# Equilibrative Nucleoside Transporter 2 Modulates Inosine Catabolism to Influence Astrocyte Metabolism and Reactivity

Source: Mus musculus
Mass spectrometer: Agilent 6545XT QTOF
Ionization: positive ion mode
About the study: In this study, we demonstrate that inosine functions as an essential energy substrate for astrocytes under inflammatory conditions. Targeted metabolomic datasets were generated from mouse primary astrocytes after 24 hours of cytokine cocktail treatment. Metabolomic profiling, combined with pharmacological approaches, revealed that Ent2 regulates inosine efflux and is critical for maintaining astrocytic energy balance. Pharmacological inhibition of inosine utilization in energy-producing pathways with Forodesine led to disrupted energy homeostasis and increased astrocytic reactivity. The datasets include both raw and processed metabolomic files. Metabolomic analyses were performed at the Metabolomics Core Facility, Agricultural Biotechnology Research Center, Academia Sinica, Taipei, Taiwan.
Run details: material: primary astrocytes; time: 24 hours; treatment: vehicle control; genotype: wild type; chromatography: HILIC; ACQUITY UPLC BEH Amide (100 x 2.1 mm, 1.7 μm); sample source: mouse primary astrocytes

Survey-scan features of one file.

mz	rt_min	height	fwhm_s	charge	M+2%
425.361	13.71	2.4e2	2	-	-
91.054	13.72	3.8e2	14	-	-
437.097	13.72	2.6e2	4	-	-
118.122	13.73	3.5e2	19	-	-
125.071	13.74	4.5e2	84	-	-
253.227	13.74	3.6e2	8	-	-
222.112	13.75	4.0e2	4	-	-
152.070	13.75	4.0e2	101	-	-
123.116	13.75	3.2e2	5	-	-
55.054	13.75	2.8e2	7	-	-
109.064	13.76	3.9e2	6	-	-
85.065	13.77	2.9e2	4	-	-
112.095	13.78	4.6e2	55	-	-
162.898	13.78	3.4e2	6	-	-
155.069	13.79	2.6e2	2	-	-
290.882	13.80	2.8e2	4	-	-
228.225	13.85	3.1e2	12	-	-
155.069	13.89	2.8e2	4	-	-
176.875	13.90	3.0e2	4	-	-
142.122	13.90	3.0e2	4	-	-
290.882	13.91	3.5e2	3	-	-
81.913	13.95	3.8e2	14	-	-
85.084	13.95	3.6e2	7	-	-
228.225	13.96	3.9e2	18	-	-
143.117	13.97	5.6e2	34	-	-
82.914	13.99	2.4e2	5	-	-
153.138	14.02	4.0e2	15	-	-
153.091	14.02	2.6e2	7	-	-
253.227	14.03	3.2e2	10	-	-
77.038	14.04	3.5e2	21	-	-
288.288	14.05	3.5e2	23	-	-
222.112	14.05	3.4e2	14	-	-
74.096	14.06	7.2e2	24	-	-
137.096	14.06	3.2e2	7	-	-
159.168	14.09	2.9e2	5	-	-
129.101	14.10	1.0e3	27	-	-
81.913	14.10	2.4e2	5	-	-
113.115	14.11	2.7e2	2	-	-
391.284	14.17	2.2e2	5	-	-
104.071	14.19	3.0e2	6	-	-
110.071	14.19	3.4e2	14	-	-
152.070	14.21	3.0e2	9	-	-
127.074	14.21	2.3e2	5	-	-
124.076	14.24	4.8e2	4	-	-
228.225	14.24	3.8e2	7	-	-
176.875	14.26	4.2e2	99	-	-
162.898	14.29	3.2e2	14	-	-
81.913	14.29	2.6e2	2	-	-
82.914	14.29	2.8e2	7	-	-
99.973	14.30	3.3e2	5	-	-
421.328	14.31	2.6e2	6	-	-
97.065	14.34	6.9e2	19	-	-
124.076	14.34	3.5e2	7	-	-
485.429	14.38	3.0e2	28	-	-
81.913	14.38	2.6e2	2	-	-
120.982	14.39	3.9e2	14	-	-
184.180	14.40	3.2e2	3	-	-
194.117	14.45	3.0e2	3	-	-
81.913	14.45	3.0e2	5	-	-
104.106	14.46	1.1e3	40	-	-
77.038	14.46	3.3e2	4	-	-
139.094	14.49	2.8e2	2	-	-
124.076	14.49	4.0e2	4	-	-
125.071	14.49	2.8e2	2	-	-
109.101	14.56	3.2e2	12	-	-
142.035	14.59	3.2e2	12	-	-
146.926	14.59	2.7e2	8	-	-
125.071	14.61	3.6e2	7	-	-
82.914	14.61	2.9e2	8	-	-
91.054	14.64	3.7e2	8	-	-
81.913	14.64	2.7e2	7	-	-
73.085	14.65	3.8e2	4	-	-
99.972	14.67	3.4e2	8	-	-
241.001	14.67	2.9e2	7	-	-
99.976	14.68	3.4e2	3	-	-
77.038	14.69	3.0e2	10	-	-
112.095	14.69	3.8e2	33	-	-
222.112	14.69	3.3e2	11	-	-
101.060	14.70	4.0e2	16	-	-
104.071	14.70	3.3e2	10	-	-
162.898	14.70	3.1e2	20	-	-
169.085	14.71	3.8e2	16	-	-
127.074	14.71	3.2e2	11	-	-
110.096	14.71	3.1e2	4	-	-
122.096	14.72	3.4e2	6	-	-
158.012	14.73	3.6e2	32	-	-
421.328	14.73	3.2e2	5	-	-
159.168	14.74	4.0e2	13	-	-
125.025	14.74	2.8e2	4	-	-
393.285	14.74	2.9e2	12	-	-
183.101	14.74	2.7e2	4	-	-
146.926	14.75	3.4e2	17	-	-
288.288	14.75	3.0e2	4	-	-
263.145	14.76	3.7e2	12	-	-
153.138	14.76	3.0e2	4	-	-
73.084	14.77	3.7e2	3	-	-
79.054	14.77	2.6e2	5	-	-
142.035	14.78	3.8e2	17	-	-
391.282	14.78	2.7e2	3	-	-
74.096	14.79	4.1e2	28	-	-
81.913	14.80	2.9e2	4	-	-
169.085	14.82	3.7e2	5	-	-
198.196	14.85	3.1e2	9	-	-
117.110	14.85	3.1e2	4	-	-
174.160	14.87	3.8e2	57	-	-
75.092	14.88	3.8e2	24	-	-
99.977	14.88	3.2e2	7	-	-
427.376	14.89	3.5e2	4	-	-
391.284	14.89	3.0e2	5	-	-
78.956	14.89	2.8e2	4	-	-
115.076	14.90	3.8e2	8	-	-
77.038	14.91	4.2e2	8	-	-
152.070	14.93	4.0e2	52	-	-
162.899	14.93	3.9e2	7	-	-
127.074	14.93	3.0e2	3	-	-
99.972	14.94	3.6e2	4	-	-
143.018	14.94	3.4e2	11	-	-
153.091	14.94	3.4e2	5	-	-
169.085	14.94	3.2e2	6	-	-
101.060	14.95	3.8e2	23	-	-
241.001	14.95	3.4e2	14	-	-
393.285	14.96	3.2e2	4	-	-
104.071	14.96	3.1e2	6	-	-
222.112	14.98	3.8e2	24	-	-
122.096	14.98	3.4e2	3	-	-
75.091	14.99	3.3e2	6	-	-
109.076	15.00	4.5e2	78	-	-
157.975	15.02	2.5e2	8	-	-
391.284	15.02	2.3e2	2	-	-
124.076	15.03	3.7e2	5	-	-
245.196	15.04	6.2e2	76	-	-
142.035	15.04	3.3e2	6	-	-
101.008	15.04	3.2e2	9	-	-
97.065	15.04	8.0e2	37	-	-
115.076	15.04	4.6e2	9	-	-
234.917	15.04	4.4e2	77	-	-
153.138	15.05	3.5e2	7	-	-
99.978	15.06	4.6e2	6	-	-
73.084	15.08	4.1e2	3	-	-
121.101	15.09	3.8e2	37	-	-
143.018	15.09	3.6e2	9	-	-
99.973	15.09	3.0e2	3	-	-
110.096	15.10	3.3e2	3	-	-
149.023	15.12	4.5e2	24	-	-
393.285	15.14	2.7e2	9	-	-
124.076	15.15	5.3e2	5	-	-
117.110	15.15	3.6e2	6	-	-
263.145	15.16	3.4e2	8	-	-
77.038	15.16	2.7e2	4	-	-
115.076	15.17	3.6e2	5	-	-
74.096	15.17	3.2e2	9	-	-
126.021	15.18	3.1e2	5	-	-
125.025	15.19	3.8e2	11	-	-
157.975	15.20	5.1e2	13	-	-
101.008	15.20	3.7e2	3	-	-
109.100	15.23	3.1e2	7	-	-
169.085	15.24	3.9e2	32	-	-
288.288	15.24	2.8e2	3	-	-
81.913	15.24	2.3e2	3	-	-
104.071	15.28	4.3e2	9	-	-
112.095	15.29	3.6e2	23	-	-
101.008	15.29	3.2e2	3	-	-
115.076	15.32	3.5e2	6	-	-
393.284	15.35	2.9e2	4	-	-
183.102	15.35	2.6e2	6	-	-
234.917	15.36	3.6e2	27	-	-
125.025	15.37	3.7e2	9	-	-
263.145	15.37	3.5e2	9	-	-
198.196	15.38	3.5e2	21	-	-
288.288	15.39	3.2e2	8	-	-
121.101	15.40	3.2e2	8	-	-
93.070	15.41	3.2e2	2	-	-
97.065	15.42	7.4e2	14	-	-
162.899	15.43	3.4e2	9	-	-
157.975	15.44	3.6e2	14	-	-
104.071	15.45	3.1e2	9	-	-
101.008	15.45	2.8e2	9	-	-
99.977	15.46	4.0e2	9	-	-
146.925	15.46	3.4e2	4	-	-
143.018	15.47	3.8e2	17	-	-
393.286	15.48	2.8e2	3	-	-
91.054	15.48	3.2e2	18	-	-
225.131	15.49	3.3e2	2	-	-
117.110	15.51	3.6e2	12	-	-
93.070	15.51	3.3e2	3	-	-
139.095	15.54	3.1e2	10	-	-
77.038	15.54	3.1e2	12	-	-
102.968	15.54	2.4e2	4	-	-
241.002	15.55	2.7e2	4	-	-
73.084	15.57	3.5e2	2	-	-
109.100	15.57	3.1e2	3	-	-
110.096	15.58	3.1e2	9	-	-
125.025	15.59	2.7e2	3	-	-
110.071	15.61	5.1e2	66	-	-
288.288	15.63	3.9e2	5	-	-
139.094	15.63	3.1e2	3	-	-
109.064	15.63	3.0e2	8	-	-
391.283	15.65	3.1e2	6	-	-
162.899	15.67	3.2e2	6	-	-
118.122	15.68	3.0e2	6	-	-
288.288	15.68	3.9e2	5	-	-
263.145	15.69	3.5e2	22	-	-
74.096	15.70	4.0e2	17	-	-
153.091	15.70	2.7e2	4	-	-
75.091	15.71	3.1e2	7	-	-
159.168	15.72	4.3e2	55	-	-
142.035	15.72	3.0e2	9	-	-
153.138	15.72	2.6e2	3	-	-
125.025	15.73	3.2e2	7	-	-
146.925	15.73	3.1e2	7	-	-
393.285	15.74	3.4e2	13	-	-
81.913	15.75	2.8e2	5	-	-
97.065	15.78	8.3e2	26	-	-
124.076	15.78	3.7e2	4	-	-
139.095	15.78	3.0e2	2	-	-
399.346	15.79	3.2e2	13	-	-
142.035	15.79	2.9e2	6	-	-
99.978	15.82	3.6e2	11	-	-
169.085	15.83	3.8e2	5	-	-
117.110	15.83	3.7e2	13	-	-
241.002	15.83	3.2e2	13	-	-
77.038	15.83	4.1e2	9	-	-
146.925	15.84	3.2e2	7	-	-
153.138	15.87	3.1e2	4	-	-
124.076	15.88	4.3e2	3	-	-
91.054	15.88	3.9e2	7	-	-
123.054	15.90	2.6e2	2	-	-
162.899	15.91	2.7e2	4	-	-
139.095	15.93	2.8e2	7	-	-
142.035	15.93	3.3e2	4	-	-
